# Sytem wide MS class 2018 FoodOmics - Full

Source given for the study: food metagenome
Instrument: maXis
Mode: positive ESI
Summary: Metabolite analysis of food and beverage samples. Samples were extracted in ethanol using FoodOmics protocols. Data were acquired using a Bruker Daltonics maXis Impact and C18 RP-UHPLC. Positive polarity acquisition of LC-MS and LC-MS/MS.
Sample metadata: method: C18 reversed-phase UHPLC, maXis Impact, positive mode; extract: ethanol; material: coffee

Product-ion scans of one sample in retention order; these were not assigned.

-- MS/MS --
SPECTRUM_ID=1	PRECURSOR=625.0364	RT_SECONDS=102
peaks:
  622.0291[1000]
  623.0317[179]
  540.0061[111]
  558.0168[45]
  477.9892[42]
  475.9919[24]
  393.9706[23]
  455.9864[22]

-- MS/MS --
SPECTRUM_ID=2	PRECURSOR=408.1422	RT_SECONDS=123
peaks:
  232.0716[1000]
  241.0766[936]
  217.0712[460]
  320.1073[339]
  223.0675[174]
  166.0430[167]
  204.0621[165]
  287.0652[147]
  195.0880[136]
  194.0781[117]
  175.0500[107]
  153.0410[98]
  144.0353[88]
  269.0625[85]
  235.0787[82]
  138.0632[80]
  210.0777[62]
  135.0299[60]
  255.0396[54]
  233.0730[52]
  218.0717[46]
  232.2949[45]

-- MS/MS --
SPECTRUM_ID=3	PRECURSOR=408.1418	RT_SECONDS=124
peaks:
  241.0768[1000]
  232.0707[941]
  217.0687[609]
  204.0614[231]
  320.1056[225]
  166.0454[222]
  195.0877[164]
  287.0670[148]
  223.0667[140]
  175.0494[139]
  235.0804[135]
  153.0398[131]
  144.0371[117]
  210.0765[110]
  269.0540[110]
  273.0494[89]
  194.0803[88]
  122.0422[69]
  195.0561[69]
  214.0590[61]
  255.0391[51]
  138.0651[50]

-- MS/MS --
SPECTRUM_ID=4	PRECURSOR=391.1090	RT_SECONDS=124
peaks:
  195.0872[1000]
  138.0655[176]
  163.0388[135]
  196.0885[73]
  273.0291[57]
  135.0425[43]
  143.0021[42]
  269.0564[29]
  255.0187[25]
  145.0293[24]

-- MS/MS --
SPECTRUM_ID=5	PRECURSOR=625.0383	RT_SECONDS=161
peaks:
  622.0289[1000]
  623.0319[186]
  540.0062[110]
  477.9899[43]
  558.0171[37]
  393.9696[26]
  475.9949[23]

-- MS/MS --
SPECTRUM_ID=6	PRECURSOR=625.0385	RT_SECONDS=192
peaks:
  622.0290[1000]
  623.0318[181]
  540.0056[113]
  477.9891[48]
  558.0166[44]
  475.9933[30]
  393.9711[26]
  455.9868[26]

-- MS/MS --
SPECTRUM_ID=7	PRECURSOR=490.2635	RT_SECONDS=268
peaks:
  490.2642[1000]
  329.1772[231]
  147.0431[135]
  311.1695[94]
  330.1789[66]
  307.1761[61]
  163.0322[53]
  194.0880[48]

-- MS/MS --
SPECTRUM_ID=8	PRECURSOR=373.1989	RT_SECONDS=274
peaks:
  373.1992[1000]
  297.4873[84]
  285.4847[81]
  297.9870[70]
  308.4922[69]

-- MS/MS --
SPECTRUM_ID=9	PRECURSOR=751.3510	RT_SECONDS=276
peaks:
  751.3520[1000]
  449.1629[17]
  127.0408[14]

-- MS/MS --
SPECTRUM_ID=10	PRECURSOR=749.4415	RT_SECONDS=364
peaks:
  749.4431[1000]
  636.3577[239]
  637.3618[69]
  523.2784[45]
  618.3469[29]
  437.2720[26]
  592.3463[23]
  705.4119[23]

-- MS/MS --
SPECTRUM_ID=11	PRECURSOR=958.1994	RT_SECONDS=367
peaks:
  644.0093[1000]
  337.1774[144]
  645.0141[114]
  646.0195[39]

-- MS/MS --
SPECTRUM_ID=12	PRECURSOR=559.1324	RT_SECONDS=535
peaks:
  559.1308[1000]
  559.4180[67]

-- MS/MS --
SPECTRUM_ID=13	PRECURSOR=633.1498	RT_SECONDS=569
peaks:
  633.1512[1000]
  329.2406[45]

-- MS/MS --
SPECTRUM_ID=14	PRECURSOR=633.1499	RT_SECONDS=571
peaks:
  633.1500[1000]
  368.9584[52]

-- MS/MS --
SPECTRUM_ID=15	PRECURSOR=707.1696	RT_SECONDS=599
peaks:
  707.1684[1000]

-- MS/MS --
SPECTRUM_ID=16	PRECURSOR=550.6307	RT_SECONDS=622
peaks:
  550.6278[1000]
  184.8893[52]

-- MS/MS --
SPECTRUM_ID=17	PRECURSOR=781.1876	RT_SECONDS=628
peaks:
  781.1878[1000]
  317.8793[32]

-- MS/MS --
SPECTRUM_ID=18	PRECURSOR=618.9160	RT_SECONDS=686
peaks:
  540.0053[1000]
  558.0156[407]
  477.9909[348]
  455.9846[322]
  615.5891[213]
  317.8763[198]
  393.9809[192]
  216.9247[159]
  415.9738[154]
  413.9717[153]
  263.9608[151]
  475.9952[151]
  331.9549[141]
  333.9524[111]

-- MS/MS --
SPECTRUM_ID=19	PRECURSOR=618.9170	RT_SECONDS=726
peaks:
  615.5824[1000]
  616.5804[678]
  540.0045[589]
  477.9885[422]
  558.0143[343]
  455.9863[226]
  237.9823[208]
  475.9925[191]
  393.9725[172]
  331.9512[162]
  195.9694[142]
  415.9753[128]
  152.9659[120]
  269.9441[110]

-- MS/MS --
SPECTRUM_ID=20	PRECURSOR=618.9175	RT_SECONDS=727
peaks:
  615.5795[1000]
  616.5777[981]
  540.0058[839]
  477.9886[417]
  558.0173[385]
  368.9458[243]
  152.9619[213]
  393.9685[164]
  415.9691[153]
  455.9862[148]

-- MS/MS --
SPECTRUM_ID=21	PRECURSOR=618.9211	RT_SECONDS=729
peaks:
  615.5797[1000]
  616.5819[835]
  540.0078[792]
  477.9894[385]
  455.9833[381]
  368.9475[310]
  558.0153[271]
  195.9705[245]
  475.9942[221]
  393.9817[171]
  295.8988[167]

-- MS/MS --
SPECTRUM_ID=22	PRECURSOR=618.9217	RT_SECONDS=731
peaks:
  540.0067[1000]
  615.5749[750]
  616.5826[677]
  152.9622[272]
  475.9975[231]
  415.9742[221]
  558.0105[207]
  477.9946[198]
  393.9662[186]
  368.9507[162]
  455.9898[159]
  158.9655[155]
  195.9694[153]

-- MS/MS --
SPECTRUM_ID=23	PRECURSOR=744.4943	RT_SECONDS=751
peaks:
  744.4946[1000]
  295.8936[62]
  729.4882[53]
  368.9505[45]

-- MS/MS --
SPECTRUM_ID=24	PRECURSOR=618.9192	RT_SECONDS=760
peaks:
  540.0031[1000]
  616.5782[417]
  477.9878[408]
  558.0167[320]
  393.9700[291]
  615.5792[239]
  415.9699[214]
  195.9724[171]
  455.9898[165]
  152.9653[163]
  351.9533[157]
  226.9520[151]

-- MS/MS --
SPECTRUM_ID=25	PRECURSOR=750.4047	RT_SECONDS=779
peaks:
  709.3840[1000]
  711.3821[496]
  710.3843[473]
  712.3866[177]
  317.8796[128]
  368.9545[57]
  295.8960[46]
  436.9380[43]

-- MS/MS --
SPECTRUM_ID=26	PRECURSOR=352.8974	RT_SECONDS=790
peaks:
  230.1400[1000]
  148.0871[504]
  231.1390[136]
  124.0871[107]
  254.1404[81]
  149.0883[59]
  172.0864[46]
  158.9570[41]
  230.0169[41]

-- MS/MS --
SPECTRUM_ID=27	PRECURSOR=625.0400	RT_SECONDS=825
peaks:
  622.0288[1000]
  623.0325[182]
  540.0065[107]
  477.9892[47]
  558.0162[44]
  475.9937[27]
  393.9705[23]
  455.9865[21]
